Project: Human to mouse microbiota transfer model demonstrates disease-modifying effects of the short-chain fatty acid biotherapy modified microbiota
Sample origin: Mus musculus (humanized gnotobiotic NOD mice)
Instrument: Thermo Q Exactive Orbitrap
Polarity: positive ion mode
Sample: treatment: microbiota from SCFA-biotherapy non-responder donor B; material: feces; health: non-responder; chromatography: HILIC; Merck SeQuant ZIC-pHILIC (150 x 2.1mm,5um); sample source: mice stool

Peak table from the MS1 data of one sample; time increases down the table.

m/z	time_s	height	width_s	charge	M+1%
250.0730	629	1.5e6	16	-	-
486.3046	629	1.4e6	15	-	-
371.1813	629	1.2e6	5	-	-
155.0456	629	1.2e6	5	-	-
254.1374	629	1.2e6	17	-	-
340.1248	630	3.1e6	15	-	-
438.1977	630	1.4e6	35	-	-
398.2043	631	5.8e6	20	-	-
203.0560	631	2.0e6	18	-	-
369.1303	631	1.7e6	9	-	-
92.1104	631	1.7e6	13	-	-
279.1080	631	1.3e6	8	-	-
303.1388	631	1.2e6	19	-	-
312.1440	631	1.2e6	27	-	-
341.1699	631	3.8e6	16	-	-
475.1934	631	2.1e6	16	-	-
219.1345	631	1.6e6	14	-	-
204.0472	632	5.4e6	5	-	-
132.1202	632	3.4e6	7	-	-
410.2017	632	2.5e6	14	-	-
391.1869	632	2.3e6	13	-	-
132.0872	632	2.3e6	15	-	-
142.0865	632	1.8e6	17	-	-
223.1082	632	1.5e6	46	-	-
180.0659	632	1.4e6	10	-	-
483.2474	632	1.3e6	18	-	-
291.1338	632	1.2e6	8	-	-
132.1416	632	1.2e6	13	-	-
210.0876	633	4.8e6	26	-	-
326.1451	633	4.7e6	24	-	-
314.1598	633	3.8e6	65	-	-
374.2172	633	2.1e6	13	-	-
263.1322	633	1.9e6	35	-	-
220.0826	633	1.4e6	20	-	-
162.1129	634	6.1e6	21	-	-
366.1655	634	6.0e6	17	1	20
322.1398	634	5.1e6	15	-	-
295.1286	634	4.1e6	24	-	-
142.0502	634	2.9e6	39	-	-
456.2083	634	2.1e6	13	-	-
359.1573	634	1.8e6	11	-	-
245.1500	634	1.4e6	33	-	-
318.1183	634	1.2e6	62	-	-
237.1240	634	1.1e6	16	-	-
198.1133	634	1.1e6	13	-	-
251.1032	635	4.6e6	35	-	-
221.1135	635	4.1e6	36	-	-
347.0954	635	2.7e6	19	-	-
355.2232	635	2.0e6	17	-	-
370.1615	635	2.0e6	10	-	-
366.1397	635	1.7e6	50	-	-
432.2454	635	1.2e6	29	-	-
114.0551	636	4.3e6	35	-	-
248.0510	636	2.1e6	26	-	-
351.1560	636	1.4e6	28	-	-
242.0427	637	3.4e6	33	-	-
236.1032	637	2.6e6	20	-	-
504.1697	637	2.6e6	17	-	-
235.1017	637	1.6e6	20	-	-
348.1770	637	1.5e6	12	-	-
209.1293	637	1.5e6	8	-	-
336.1290	637	1.4e6	17	-	-
170.0928	637	1.3e6	16	-	-
268.1180	638	5.9e6	27	-	-
213.0777	638	5.6e6	19	-	-
364.1718	638	4.1e6	12	-	-
231.0977	638	2.2e6	11	-	-
243.1345	638	2.0e6	33	-	-
323.1443	638	1.8e6	35	-	-
165.1027	638	1.8e6	18	-	-
431.1533	638	1.7e6	10	-	-
197.0925	638	1.7e6	35	-	-
132.0845	638	1.5e6	5	-	-
238.1290	638	1.4e6	28	-	-
146.0815	639	4.6e6	15	-	-
156.0771	639	4.2e6	15	-	-
204.0503	639	4.1e6	8	-	-
245.1133	639	4.1e6	35	-	-
556.1671	639	2.9e6	34	-	-
372.0749	639	2.3e6	15	-	-
141.0662	639	1.9e6	14	-	-
277.0919	639	1.4e6	34	-	-
239.1046	640	3.8e6	22	-	-
250.1425	640	1.3e6	9	-	-
172.0610	640	1.1e6	12	-	-
189.0875	641	6.1e6	31	-	-
449.2323	641	5.0e6	16	1	22
266.1135	641	2.8e6	17	-	-
224.1284	641	1.7e6	31	-	-
298.1488	641	1.6e6	15	-	-
152.0708	641	1.5e6	17	-	-
192.0663	641	1.4e6	26	-	-
202.0718	641	1.1e6	7	-	-
310.1285	641	1.7e6	21	-	-
164.0921	642	4.5e6	15	-	-
186.1131	642	4.1e6	15	-	-
433.1224	642	3.2e6	8	-	-
246.1450	642	2.7e6	20	-	-
206.0663	642	2.6e6	14	-	-
294.1088	642	2.2e6	10	-	-
356.1478	642	1.5e6	16	-	-
354.2071	642	1.5e6	29	-	-
225.0872	642	1.2e6	33	-	-
395.1815	642	1.2e6	13	-	-
119.0858	643	3.1e6	12	-	-
386.1466	643	1.4e6	6	-	-
437.2407	643	1.4e6	9	-	-
204.1467	643	1.4e6	44	-	-
233.1225	643	1.3e6	31	-	-
267.0963	643	1.2e6	14	-	-
175.1083	644	3.6e6	21	-	-
368.1339	644	3.4e6	19	-	-
291.1557	644	2.5e6	20	-	-
329.1345	644	2.1e6	17	-	-
350.1818	644	1.2e6	18	-	-
334.1504	644	1.2e6	9	-	-
186.0867	644	1.2e6	14	-	-
415.1800	644	1.1e6	30	-	-
159.0768	645	5.6e6	15	-	-
221.1541	645	4.4e6	11	-	-
159.1173	645	4.0e6	13	-	-
220.1084	645	3.3e6	11	-	-
325.1624	645	2.6e6	10	-	-
361.1681	645	2.6e6	27	-	-
211.0697	645	2.2e6	12	-	-
333.1340	645	1.8e6	12	-	-
188.1287	645	1.8e6	30	-	-
263.1030	645	1.4e6	14	-	-
354.1667	645	1.4e6	6	-	-
241.0819	645	1.4e6	10	-	-
208.1395	645	1.2e6	5	-	-
282.1199	645	1.2e6	10	-	-
401.1938	645	1.2e6	8	-	-
208.1180	646	5.7e6	16	-	-
217.0981	646	4.7e6	17	-	-
222.0772	646	2.8e6	18	-	-
249.1486	646	2.7e6	14	-	-
379.1720	646	2.5e6	18	-	-
354.1177	646	1.5e6	33	-	-
327.1540	646	1.5e6	41	-	-
144.0811	646	1.3e6	15	-	-
200.1033	646	1.2e6	15	-	-
300.1201	647	4.3e6	17	-	-
392.1552	647	3.2e6	28	-	-
252.0249	647	2.6e6	17	-	-
309.1394	647	1.8e6	10	-	-
532.2182	647	1.6e6	6	-	-
384.1867	647	1.3e6	12	-	-
228.1430	647	1.3e6	15	-	-
268.1634	647	1.1e6	9	-	-
208.0818	648	5.0e6	15	-	-
291.1277	648	2.2e6	15	-	-
438.0997	648	2.1e6	10	-	-
389.2034	648	1.2e6	5	-	-
373.1611	648	1.2e6	6	-	-
254.1383	649	4.0e6	17	-	-
214.0716	649	2.3e6	23	-	-
231.1173	649	2.1e6	14	-	-
508.1440	649	1.8e6	15	-	-
233.1130	649	1.6e6	11	-	-
333.1159	649	1.4e6	26	-	-
234.0879	649	1.4e6	14	-	-
305.1352	649	1.2e6	10	-	-
309.1079	649	1.1e6	20	-	-
342.1563	650	3.7e6	28	-	-
265.1188	650	3.0e6	15	-	-
167.0821	650	2.7e6	13	-	-
187.0584	650	2.5e6	15	-	-
244.1550	650	2.5e6	16	-	-
134.0603	650	2.0e6	17	-	-
214.1190	650	1.7e6	20	-	-
292.0736	650	1.5e6	14	-	-
144.0447	650	1.5e6	16	-	-
451.1356	650	1.4e6	5	-	-
246.0168	650	1.3e6	14	-	-
232.0819	650	3.1e6	15	-	-
165.0763	650	2.3e6	14	-	-
324.1114	650	2.3e6	15	-	-
147.0656	650	2.2e6	16	-	-
146.0717	650	2.1e6	25	-	-
298.0907	650	1.6e6	25	-	-
138.0434	650	1.6e6	15	-	-
415.1150	650	1.5e6	10	-	-
148.0395	650	1.4e6	12	-	-
261.0967	651	5.4e6	27	-	-
288.1437	651	3.2e6	18	-	-
453.2353	651	3.2e6	15	1	36
498.1243	651	2.8e6	9	-	-
537.1705	651	1.9e6	14	-	-
116.0496	651	1.6e6	13	-	-
208.0239	652	2.8e6	11	-	-
349.1521	652	2.6e6	11	-	-
196.0721	652	2.0e6	25	-	-
192.1239	652	1.2e6	15	-	-
271.0938	652	1.1e6	8	-	-
227.1283	653	4.3e6	15	-	-
244.1294	653	3.6e6	32	-	-
274.2132	653	1.3e6	9	-	-
222.0877	653	1.3e6	24	-	-
385.1616	653	1.1e6	5	-	-
198.0878	654	3.5e6	15	-	-
196.1085	654	3.2e6	15	-	-
359.2410	654	1.4e6	38	-	-
250.0932	654	1.2e6	97	-	-
175.0796	655	4.1e6	15	-	-
300.1442	655	3.5e6	46	-	-
202.1191	655	2.5e6	34	-	-
406.1716	655	2.2e6	28	-	-
201.0877	655	1.9e6	27	-	-
340.1587	656	2.5e6	22	-	-
266.0890	656	2.0e6	24	-	-
382.1621	656	1.8e6	21	-	-
205.1188	656	1.5e6	26	-	-
323.1248	656	1.4e6	19	-	-
322.1131	656	1.1e6	21	-	-
295.1423	657	4.2e6	13	-	-
319.1502	657	3.1e6	21	-	-
316.1382	657	1.8e6	31	-	-
396.1848	657	1.8e6	40	-	-
305.1502	657	1.6e6	15	-	-
323.1608	657	1.3e6	66	-	-
467.2520	657	1.2e6	5	-	-
169.0694	657	1.1e6	9	-	-
217.1187	658	6.1e6	23	-	-
400.1820	658	3.4e6	14	-	-
214.1082	658	3.4e6	25	-	-
334.1767	658	2.9e6	18	-	-
384.1881	658	2.4e6	16	-	-
199.0804	658	1.6e6	53	-	-
341.1322	658	1.3e6	26	-	-
225.1125	659	2.8e6	31	-	-
410.2017	659	1.8e6	16	-	-
225.1232	659	1.1e6	23	-	-
295.1655	660	1.8e6	18	-	-
290.0869	660	1.7e6	16	-	-
219.1063	660	1.7e6	62	-	-
281.1133	660	3.3e6	24	-	-
272.1253	660	3.0e6	26	-	-
289.1129	660	2.9e6	30	-	-
325.1388	660	2.6e6	43	-	-
148.0609	660	2.5e6	16	-	-
179.1072	660	2.2e6	13	-	-
243.1232	661	5.5e6	15	-	-
265.1053	661	3.0e6	16	-	-
374.2175	661	1.5e6	11	-	-
422.1658	661	1.3e6	37	-	-
375.1925	662	5.8e6	18	1	24
228.0985	662	4.9e6	17	-	-
196.0613	662	3.6e6	50	-	-
174.1242	662	3.4e6	15	-	-
178.0720	662	3.0e6	26	-	-
421.1589	662	2.2e6	25	-	-
449.2330	662	1.5e6	15	-	-
436.1921	662	1.5e6	13	-	-
285.1576	662	1.4e6	4	-	-
229.1189	662	1.3e6	46	-	-
147.0769	663	1.9e6	20	-	-
100.0759	663	1.3e6	25	-	-
178.0539	663	1.3e6	12	-	-
282.1083	664	3.9e6	23	-	-
332.1512	664	3.3e6	23	-	-
297.1813	664	2.8e6	17	-	-
227.1144	664	1.8e6	17	-	-
382.1984	664	1.5e6	28	-	-
309.1443	664	1.5e6	18	-	-
356.1338	664	1.3e6	44	-	-
440.2059	664	1.1e6	22	-	-
278.0892	665	3.9e6	14	-	-
213.0873	665	2.8e6	24	-	-
311.1600	665	1.9e6	24	-	-
361.1648	665	1.5e6	8	-	-
238.0821	665	1.3e6	17	-	-
347.1817	665	1.2e6	28	-	-
412.1467	666	4.7e6	26	-	-
178.1080	666	3.5e6	23	-	-
210.0769	666	3.2e6	40	-	-
359.1446	666	2.1e6	28	-	-
237.0963	666	1.5e6	18	-	-
231.1069	666	1.3e6	38	-	-
183.0747	667	5.7e6	17	-	-
118.0995	667	2.5e6	4	-	-
392.1658	667	2.0e6	14	-	-
338.1228	667	1.3e6	18	-	-
363.1766	667	1.2e6	8	-	-
418.2304	667	1.2e6	23	-	-
312.1449	667	1.1e6	34	-	-
176.0924	668	5.3e6	19	-	-
350.1449	668	2.6e6	83	-	-
236.0674	668	2.4e6	15	-	-
203.1033	668	2.3e6	46	-	-
129.0662	668	1.6e6	15	-	-
202.1082	669	5.6e6	26	-	-
162.0958	669	4.1e6	14	-	-
291.1441	669	3.8e6	15	-	-
252.0871	669	3.6e6	14	-	-
188.1037	669	2.0e6	25	-	-
334.0927	669	2.0e6	17	-	-
209.0927	669	1.4e6	19	-	-
358.1493	669	1.4e6	43	-	-
118.0953	670	2.7e6	14	-	-
187.0720	670	2.3e6	18	-	-
289.1737	670	1.5e6	20	-	-
379.1774	670	1.4e6	38	-	-
273.1083	670	2.6e6	23	-	-
278.1500	670	1.8e6	18	-	-
299.1734	670	1.5e6	12	-	-
397.1613	670	1.4e6	32	-	-
387.1875	670	1.4e6	33	-	-
275.1606	671	1.3e6	34	-	-
385.1610	671	1.2e6	22	-	-
390.1382	671	1.2e6	31	-	-
204.0332	672	5.7e6	17	-	-
374.1583	672	4.2e6	78	-	-
265.1554	672	2.0e6	15	-	-
231.0863	672	1.5e6	30	-	-
190.0716	672	1.3e6	26	-	-
203.1397	673	3.6e6	15	-	-
176.1287	673	3.1e6	15	-	-
274.1279	673	2.1e6	53	-	-
291.1073	673	1.6e6	45	-	-
288.0888	673	1.3e6	21	-	-
331.1194	673	1.2e6	43	-	-
246.1091	673	1.1e6	26	-	-
118.0777	674	3.1e6	13	-	-
236.1285	674	2.9e6	14	-	-
285.1445	674	1.8e6	19	-	-
227.1031	674	1.4e6	59	-	-
165.1027	674	1.3e6	11	-	-
255.1077	674	1.2e6	27	-	-
195.1136	675	3.4e6	16	-	-
118.0720	675	2.7e6	8	-	-
118.1031	675	2.3e6	6	-	-
307.1029	675	1.5e6	116	-	-
321.0758	675	1.4e6	11	-	-
292.1658	675	1.4e6	19	-	-
487.1966	675	1.3e6	36	-	-
632.3620	675	1.2e6	40	-	-
289.1670	675	1.2e6	7	-	-
279.1344	675	1.1e6	16	-	-
179.0919	676	3.2e6	13	-	-
214.0827	676	2.0e6	25	-	-
309.1397	676	1.4e6	47	-	-
396.1291	676	1.3e6	73	-	-
112.0508	677	2.9e6	13	-	-
158.0929	677	2.4e6	13	-	-
245.1613	677	1.5e6	15	-	-
253.1189	678	3.4e6	25	-	-
280.1658	678	1.8e6	18	-	-
409.1728	678	1.5e6	37	-	-
343.1982	678	1.4e6	16	-	-
394.1700	678	1.2e6	71	-	-
372.1880	678	1.2e6	34	-	-
201.0744	679	6.2e6	18	-	-
259.0800	679	3.3e6	24	-	-
243.0981	679	2.0e6	37	-	-
369.1654	679	1.6e6	46	-	-
267.1097	679	1.6e6	17	-	-
335.1106	679	1.4e6	16	-	-
172.0974	679	1.2e6	44	-	-
448.1927	679	1.2e6	14	-	-
191.1034	680	5.2e6	25	-	-
333.1551	680	2.0e6	14	-	-
257.1246	680	1.8e6	44	-	-
271.1290	681	4.2e6	26	-	-
331.1005	681	2.2e6	48	-	-
254.1243	681	1.3e6	29	-	-
256.1301	681	3.4e6	38	-	-
296.0745	681	2.2e6	17	-	-
415.1733	681	1.4e6	19	-	-
401.1933	681	1.4e6	51	-	-
433.1832	681	1.2e6	53	-	-
353.1341	681	1.1e6	49	-	-
277.1184	682	3.1e6	16	-	-
104.0530	682	2.6e6	16	-	-
344.0924	682	1.8e6	16	-	-
376.1601	682	1.1e6	42	-	-
156.0726	683	5.6e6	15	-	-
171.0850	683	3.7e6	15	-	-
261.1814	683	2.6e6	16	-	-
314.1724	684	3.5e6	16	-	-
357.1646	684	3.3e6	23	-	-
127.0392	684	3.0e6	53	-	-
273.1573	684	1.8e6	23	-	-
185.0927	684	1.3e6	23	-	-
309.1084	684	1.3e6	23	-	-
434.1661	685	4.5e6	46	1	28
198.0879	685	2.7e6	17	-	-
182.1029	685	2.2e6	13	-	-
157.0613	685	1.7e6	18	-	-
323.1244	686	1.1e6	53	-	-
380.1559	687	4.7e6	29	-	-
219.0871	687	3.4e6	25	-	-
251.1399	687	1.8e6	23	-	-
266.1025	687	1.2e6	46	-	-
175.1163	687	1.2e6	20	-	-
186.0880	688	2.6e6	16	-	-
304.1527	688	1.9e6	24	-	-
263.0895	688	1.6e6	18	-	-
236.1499	689	5.4e6	16	-	-
138.0553	689	5.2e6	20	-	-
